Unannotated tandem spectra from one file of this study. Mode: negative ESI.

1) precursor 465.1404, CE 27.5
HIGH (>30%): 191.0555 / 151.0027
MID (10-30%): 285.0404 / 85.0283 / 59.0126
LOW (<10%): 273.0761 / 192.0590 / 151.0393 / 150.0310 / 133.0284 / 125.0233 / 123.0437 / 107.0128 / 101.0230 / 93.0333 / 89.0233 / 87.0076 / 83.0126 / 75.0076 / 71.0124 / 65.0020 / 61.9871

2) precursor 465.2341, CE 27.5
HIGH (>30%): 59.0125
MID (10-30%): 191.0554 / 89.0232
LOW (<10%): 405.2126 / 303.0515 / 285.0406 / 179.0553 / 177.0185 / 167.1068 / 153.0183 / 151.0028 / 149.0962 / 125.0234 / 119.0340 / 113.0233 / 101.0233 / 85.0282 / 71.0125 / 57.0332

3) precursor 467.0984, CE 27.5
HIGH (>30%): 467.0985 / 357.0618 / 217.0136 / 191.0554 / 189.0186
MID (10-30%): 231.0300 / 177.0185 / 139.0392 / 125.0233 / 109.0284 / 96.9589 / 93.0333 / 71.0125 / 59.0125
LOW (<10%): 358.0658 / 218.0172 / 216.0054 / 190.0244 / 167.0340 / 161.0233 / 133.0286 / 85.0282

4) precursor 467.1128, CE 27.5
HIGH (>30%): 96.9589
MID (10-30%): 467.1111
LOW (<10%): 435.0861 / 387.1563 / 222.0768 / 191.0554 / 190.0503 / 173.0448 / 152.0708 / 93.0333 / 79.9561 / 59.0126

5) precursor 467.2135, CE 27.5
HIGH (>30%): 467.2124 / 159.1018
MID (10-30%): 191.0556 / 173.0446 / 113.0961 / 101.0233 / 93.0334 / 87.0076 / 73.0282 / 71.0126 / 59.0126
LOW (<10%): 335.2075 / 205.0713 / 143.0339 / 137.0234 / 134.0363 / 131.0339 / 115.0393 / 113.0231 / 96.9591 / 89.0232 / 85.0284

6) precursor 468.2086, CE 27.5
HIGH (>30%): 61.9870
LOW (<10%): 59.0125

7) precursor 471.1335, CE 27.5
HIGH (>30%): 471.1333 / 167.0012 / 96.9590 / 79.9561
MID (10-30%): 95.9512
LOW (<10%): 456.1121 / 136.9906 / 110.9747 / 59.0126

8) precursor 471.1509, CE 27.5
HIGH (>30%): 163.0392 / 145.0286
MID (10-30%): 119.0492 / 117.0335
LOW (<10%): 471.1525 / 205.0502 / 187.0397 / 179.0339 / 164.0428 / 161.0600 / 146.0321 / 135.0441 / 101.0232 / 89.0231 / 85.0282 / 73.0282 / 71.0126 / 59.0125

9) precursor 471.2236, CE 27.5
HIGH (>30%): 96.9589 / 59.0125
LOW (<10%): 438.0996 / 328.1319 / 307.0819 / 249.1494 / 231.1399 / 191.0558 / 163.0393 / 145.0287 / 119.0491 / 113.0236 / 101.0232 / 89.0234 / 79.9561 / 73.0282 / 71.0126 / 61.9872

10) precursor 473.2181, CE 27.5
HIGH (>30%): 59.0125
LOW (<10%): 70.0369

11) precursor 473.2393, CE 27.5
HIGH (>30%): 59.0125
LOW (<10%): 321.0387 / 191.0555 / 101.0235 / 89.0231 / 71.0125

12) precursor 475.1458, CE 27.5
HIGH (>30%): 475.1452 / 167.0341 / 123.0441
MID (10-30%): 191.0344
LOW (<10%): 209.0449 / 191.0550 / 181.0500 / 168.0374 / 125.0235 / 89.0233 / 88.9867 / 83.0125 / 81.0335 / 71.0126 / 59.0125

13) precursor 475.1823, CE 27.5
HIGH (>30%): 415.1610 / 269.1029 / 167.0341 / 123.0441 / 101.0232 / 71.0125 / 59.0125
MID (10-30%): 191.0340 / 161.0448 / 113.0232 / 89.0232 / 85.0283 / 83.0125 / 73.0283
LOW (<10%): 416.1641 / 270.1059 / 209.0453 / 181.0134 / 168.0373 / 125.0234 / 99.0076 / 81.0332

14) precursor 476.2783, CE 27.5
HIGH (>30%): 476.2783 / 78.9578
MID (10-30%): 171.0056 / 152.9950
LOW (<10%): 279.2332 / 96.9684

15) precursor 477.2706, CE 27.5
HIGH (>30%): 59.0125
LOW (<10%): 315.0526 / 135.0437 / 96.9589 / 61.9871

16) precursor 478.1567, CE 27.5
HIGH (>30%): 61.9870
MID (10-30%): 316.0222 / 271.0246
LOW (<10%): 347.1707 / 317.0312 / 315.0157 / 287.0196 / 259.0247 / 178.9983 / 151.0029 / 137.0233 / 113.0236 / 101.0235 / 96.9589 / 89.0230 / 85.0283 / 71.0125 / 59.0126

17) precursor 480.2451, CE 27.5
HIGH (>30%): 61.9870
LOW (<10%): 59.0125

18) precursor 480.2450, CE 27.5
HIGH (>30%): 61.9870
LOW (<10%): 93.0333 / 59.0124

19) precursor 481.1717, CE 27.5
HIGH (>30%): 481.1712 / 173.0447 / 93.0334
MID (10-30%): 449.1457 / 134.0363 / 111.0440 / 87.0076 / 67.0176
LOW (<10%): 307.1187 / 289.1657 / 191.0554 / 178.0264 / 155.0339 / 131.0340 / 101.0232 / 99.0077 / 94.0367 / 81.0333 / 71.0125 / 69.0332 / 60.9917 / 59.0125

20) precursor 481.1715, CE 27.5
HIGH (>30%): 481.1720 / 173.0448 / 93.0334
MID (10-30%): 449.1453 / 134.0364 / 111.0440 / 87.0075 / 67.0176
LOW (<10%): 307.1183 / 289.1656 / 191.0553 / 178.0265 / 155.0345 / 131.0339 / 113.0232 / 99.0077 / 94.0365 / 81.0333 / 71.0126 / 69.0333 / 60.9918 / 59.0125

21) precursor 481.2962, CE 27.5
HIGH (>30%): 423.2542 / 379.2643
MID (10-30%): 424.2574
LOW (<10%): 394.2466 / 393.2438 / 380.2678 / 377.2481 / 363.2329

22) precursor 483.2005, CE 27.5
HIGH (>30%): 173.0448 / 93.0335 / 61.9870 / 59.0125
MID (10-30%): 465.3241 / 337.0935 / 321.2059 / 320.2006 / 191.0555 / 150.0676 / 135.0806 / 125.0237 / 113.0232 / 111.0440 / 101.0232 / 99.0444 / 96.9589 / 89.0233 / 85.0285 / 79.9565 / 78.9579 / 71.0126

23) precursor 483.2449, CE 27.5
HIGH (>30%): 291.1814 / 131.0340 / 101.0232 / 59.0125
MID (10-30%): 423.2232 / 161.0448 / 113.0233 / 85.0282 / 73.0282 / 71.0126
LOW (<10%): 321.0987 / 292.1844 / 147.0441 / 135.0807 / 135.0439 / 99.0440 / 99.0074 / 93.0334 / 89.0231 / 87.0074 / 83.0126 / 61.9871

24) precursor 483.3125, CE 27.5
HIGH (>30%): 483.3099 / 425.2697 / 381.2718
MID (10-30%): 426.2742 / 380.2683
LOW (<10%): 465.3014 / 439.3239 / 421.3036 / 395.2538 / 395.1884 / 382.2716 / 379.2631 / 365.2455 / 298.1464 / 280.2380 / 88.8979 / 59.0125

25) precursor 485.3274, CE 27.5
HIGH (>30%): 485.3274
MID (10-30%): 71.0126
LOW (<10%): 467.3184 / 428.2881 / 427.2860 / 409.2744 / 383.2960 / 57.0333

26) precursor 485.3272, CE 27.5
HIGH (>30%): 485.3273
MID (10-30%): 99.0440
LOW (<10%): 467.3203 / 441.3378 / 424.3334 / 423.3281 / 385.2769 / 363.3051 / 59.0126 / 57.0330

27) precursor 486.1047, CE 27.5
HIGH (>30%): 486.1045 / 340.0457 / 339.0384 / 299.0198 / 271.0250
MID (10-30%): 446.0860 / 324.0509 / 323.0432 / 322.0358 / 301.0340 / 300.0263 / 294.0416 / 272.0310 / 178.9981 / 151.0029
LOW (<10%): 448.0963 / 419.0992 / 313.0357 / 310.0356 / 255.0299 / 243.0302 / 227.0346

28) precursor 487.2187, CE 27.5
HIGH (>30%): 265.1443 / 209.1177 / 152.9948
MID (10-30%): 455.1692 / 227.1287 / 153.0910 / 83.0489 / 78.9578 / 61.9871 / 59.0125
LOW (<10%): 266.1476 / 237.0946 / 210.1210 / 203.1446 / 203.1076 / 163.1118 / 125.0599 / 125.0233 / 111.0440 / 97.0644 / 71.0126 / 57.0331

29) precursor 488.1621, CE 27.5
HIGH (>30%): 146.0450 / 128.0344 / 102.0549
MID (10-30%): 145.0609
LOW (<10%): 191.0559 / 174.0484 / 173.0448 / 147.0481 / 129.0380 / 127.0500 / 111.0440 / 93.0335 / 89.0232 / 73.0281 / 71.0123 / 59.0124

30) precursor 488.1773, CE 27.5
HIGH (>30%): 61.9870

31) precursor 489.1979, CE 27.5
HIGH (>30%): 205.0711 / 163.0603 / 101.0232 / 89.0232 / 71.0126 / 59.0125
MID (10-30%): 143.0342 / 131.0342 / 119.0339 / 103.0389 / 85.0282 / 73.0282
LOW (<10%): 429.1738 / 265.0932 / 164.0638 / 145.0496 / 135.0446 / 125.0235 / 115.0392 / 113.0233 / 87.0074 / 58.0047

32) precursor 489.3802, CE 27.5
HIGH (>30%): 59.0126
LOW (<10%): 355.3228

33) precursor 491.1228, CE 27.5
HIGH (>30%): 121.0284 / 96.9589
MID (10-30%): 359.1497 / 265.0719 / 235.0609 / 205.0504 / 181.0497 / 163.0392 / 161.0596 / 147.0441 / 145.0285 / 119.0491 / 79.9560 / 59.0125
LOW (<10%): 441.1242 / 344.1266 / 177.0550 / 101.0232 / 95.9510 / 89.0232 / 73.0282 / 71.0125

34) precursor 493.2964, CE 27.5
HIGH (>30%): 461.2703 / 417.2804
MID (10-30%): 493.2982 / 462.2737 / 418.2842
LOW (<10%): 449.2694 / 373.2906 / 347.2398 / 83.0128

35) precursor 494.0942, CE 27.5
HIGH (>30%): 61.9870
MID (10-30%): 431.0982
LOW (<10%): 432.1006 / 285.0404 / 284.0326 / 255.0296 / 227.0347 / 191.0557 / 161.0234

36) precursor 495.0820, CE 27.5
HIGH (>30%): 253.0717 / 125.0235
MID (10-30%): 495.0821 / 415.1249 / 125.0597
LOW (<10%): 416.1284 / 235.0609 / 191.0553 / 149.0447 / 126.0267 / 123.0803 / 101.0234 / 99.0076 / 96.9590 / 89.0233 / 85.0283 / 83.0490 / 83.0127 / 81.0333 / 71.0125 / 59.0126 / 57.0333

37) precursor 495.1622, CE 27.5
HIGH (>30%): 271.1088
MID (10-30%): 272.1122 / 136.0759 / 89.0232 / 71.0126 / 59.0125
LOW (<10%): 495.1628 / 253.0987 / 243.1138 / 229.0968 / 191.0556 / 162.0553 / 145.0284 / 141.0913 / 120.9952 / 119.0338 / 113.0235 / 108.0444 / 101.0233 / 85.0282 / 61.9871

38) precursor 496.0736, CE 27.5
HIGH (>30%): 433.0776 / 301.0351 / 300.0275 / 271.0249 / 96.9590
MID (10-30%): 434.0789 / 255.0296 / 151.0025 / 61.9871 / 59.0124
LOW (<10%): 436.2643 / 435.2600 / 272.0294 / 243.0297 / 227.0345 / 191.0545 / 179.0551 / 119.0338 / 101.0231 / 89.0231 / 79.9560 / 71.0125

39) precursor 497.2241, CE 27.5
HIGH (>30%): 497.2251 / 191.0554 / 149.0446 / 131.0339 / 101.0232 / 99.0076 / 89.0232 / 71.0125 / 59.0125
MID (10-30%): 185.1176 / 161.0235 / 85.0283 / 73.0282
LOW (<10%): 335.1134 / 311.0992 / 301.0327 / 251.0771 / 221.0658 / 135.0443 / 125.0233 / 113.0234 / 61.9871

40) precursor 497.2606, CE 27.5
HIGH (>30%): 305.1970 / 131.0340 / 101.0233 / 71.0126 / 59.0125
MID (10-30%): 437.2387 / 306.2005 / 161.0447 / 113.0233 / 85.0282 / 73.0283
LOW (<10%): 335.1496 / 159.0291 / 152.9945 / 125.0233 / 99.0079 / 89.0232 / 83.0124 / 78.9577 / 61.9870 / 57.0332 / 55.0176

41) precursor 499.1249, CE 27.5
HIGH (>30%): 191.0555 / 179.0342 / 163.0392 / 135.0442
MID (10-30%): 353.0877 / 337.0929 / 173.0447 / 119.0492 / 93.0334
LOW (<10%): 354.0910 / 338.0959 / 192.0590 / 164.0424 / 161.0235 / 155.0338 / 145.0282 / 133.0289 / 111.0440 / 85.0283

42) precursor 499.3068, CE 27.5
HIGH (>30%): 499.3065 / 369.2431
MID (10-30%): 370.2465
LOW (<10%): 455.3161 / 453.2984 / 423.2901 / 327.2324 / 225.1485 / 111.0438 / 109.0646 / 59.0125 / 57.0331

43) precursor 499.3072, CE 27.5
HIGH (>30%): 499.3073 / 441.2650 / 72.9919
MID (10-30%): 442.2678 / 423.2542
LOW (<10%): 437.2702 / 424.2604 / 395.2590 / 379.2638 / 363.2310

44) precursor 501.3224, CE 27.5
HIGH (>30%): 501.3221
MID (10-30%): 71.0126
LOW (<10%): 443.2795 / 399.2899 / 252.9219 / 111.0442 / 59.0125 / 57.0332

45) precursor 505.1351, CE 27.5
HIGH (>30%): 177.0186 / 89.0232 / 59.0125
MID (10-30%): 297.0613 / 267.0509 / 195.0294 / 191.0554 / 151.0393 / 149.0445 / 149.0238 / 147.0442 / 133.0286 / 131.0340 / 123.0442 / 113.0232 / 101.0232 / 93.0333 / 87.0076 / 71.0126
LOW (<10%): 265.0722 / 237.0403 / 109.0285

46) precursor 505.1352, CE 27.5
HIGH (>30%): 177.0185
MID (10-30%): 487.1976 / 475.1978 / 297.0613 / 195.0292 / 151.0390 / 149.0235 / 147.0442 / 133.0285 / 123.0441 / 109.0284 / 93.0334 / 71.0126 / 59.0125
LOW (<10%): 341.1386 / 267.0504 / 237.0400 / 137.0235 / 121.0283 / 101.0232 / 89.0232 / 87.0076

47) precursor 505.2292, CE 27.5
HIGH (>30%): 191.0555 / 149.0448 / 131.0340 / 89.0232 / 71.0126 / 59.0125
MID (10-30%): 177.0187 / 113.0234 / 101.0232 / 87.0076
LOW (<10%): 445.2077 / 195.0298 / 151.0395 / 133.0283 / 119.0339 / 99.0076 / 88.0029 / 85.0283 / 83.0128 / 73.0283 / 72.9918 / 58.0048

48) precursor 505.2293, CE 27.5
HIGH (>30%): 149.0445 / 101.0233 / 89.0232 / 71.0125 / 59.0125
MID (10-30%): 191.0555 / 131.0339 / 113.0238 / 99.0076 / 87.0076 / 85.0284 / 73.0283
LOW (<10%): 314.2136 / 271.0242 / 177.1489 / 173.8203 / 125.0236 / 119.0346 / 96.9591 / 88.0030 / 75.0074 / 72.9916

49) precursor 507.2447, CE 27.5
HIGH (>30%): 131.0340 / 89.0232 / 71.0125 / 59.0125
MID (10-30%): 191.0555 / 179.0552 / 149.0446 / 119.0339 / 113.0233 / 101.0232
LOW (<10%): 447.2233 / 315.1821 / 161.0448 / 143.0343 / 85.0282 / 73.0283 / 58.0047

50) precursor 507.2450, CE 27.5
HIGH (>30%): 447.2220 / 315.1814 / 101.0233 / 89.0232 / 71.0126 / 59.0125
MID (10-30%): 448.2260 / 161.0444 / 131.0340 / 113.0234 / 85.0282 / 73.0282
LOW (<10%): 345.1601 / 344.1570 / 159.0289 / 149.0446 / 125.0231 / 99.0075 / 88.9866 / 83.0125 / 70.9237 / 61.9871

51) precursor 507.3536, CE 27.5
HIGH (>30%): 507.3542 / 71.0125
MID (10-30%): 113.0233 / 101.0233 / 85.0283 / 73.0282 / 59.0125
LOW (<10%): 345.3003 / 345.2629 / 299.2598 / 161.0448 / 159.0291 / 125.0235 / 111.0075 / 99.0077 / 95.0127 / 89.0234 / 87.0076 / 83.0125 / 72.9919 / 57.0333 / 55.0176

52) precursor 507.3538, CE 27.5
HIGH (>30%): 507.3539 / 101.0233 / 71.0126 / 59.0125
MID (10-30%): 345.3009 / 161.0447 / 113.0233 / 89.0232 / 85.0283 / 83.0126 / 73.0282
LOW (<10%): 346.3055 / 175.0755 / 159.0291 / 143.0340 / 119.0340 / 99.0076 / 95.0128 / 87.0076 / 72.9919 / 57.0332 / 55.0175

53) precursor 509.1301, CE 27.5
HIGH (>30%): 347.1169 / 317.0667 / 191.0553 / 96.9589
MID (10-30%): 465.1400 / 267.1601 / 245.0813 / 173.0446 / 155.1069 / 93.0335 / 85.0282
LOW (<10%): 348.1190 / 335.0814 / 273.0767 / 211.0753 / 205.1594 / 192.0586 / 135.0442 / 113.0598 / 111.0442 / 109.0283 / 87.0073

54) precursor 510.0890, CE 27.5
HIGH (>30%): 447.0931 / 284.0329 / 255.0300 / 61.9870
MID (10-30%): 448.0984 / 285.0386 / 227.0345
LOW (<10%): 313.9103 / 256.0352 / 219.0295 / 193.0497 / 191.0554 / 167.0344 / 136.9919 / 120.9956 / 83.0240 / 59.0124

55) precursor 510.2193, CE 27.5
HIGH (>30%): 61.9870
LOW (<10%): 510.2197

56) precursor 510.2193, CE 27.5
HIGH (>30%): 61.9870
LOW (<10%): 447.0924

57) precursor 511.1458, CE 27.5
HIGH (>30%): 511.1462 / 337.0928 / 191.0556
MID (10-30%): 173.0449 / 93.0334
LOW (<10%): 338.0969 / 319.0823 / 293.1033 / 213.0921 / 193.0607 / 192.0591 / 163.0392 / 155.0339 / 119.0492 / 111.0441 / 109.0285 / 87.0076 / 85.0282

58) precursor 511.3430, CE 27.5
HIGH (>30%): 511.3429 / 451.3218
MID (10-30%): 452.3253 / 99.0440 / 59.0126
LOW (<10%): 367.3006

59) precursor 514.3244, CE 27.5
HIGH (>30%): 61.9870

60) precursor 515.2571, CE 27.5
HIGH (>30%): 471.3117 / 453.3051 / 413.2697 / 191.0554 / 173.0449 / 71.0125 / 70.0302 / 61.9870 / 59.0124
MID (10-30%): 441.0085 / 427.2831 / 399.2538 / 375.1985 / 353.0872 / 255.1374 / 181.1377 / 140.0129 / 110.1108 / 87.0073

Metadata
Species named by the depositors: Kadsura longipedunculata
Mass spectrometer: Q Exactive
Data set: Reference metabolome of Kadsura longipedunculata, several tissues, redundant spectra removed
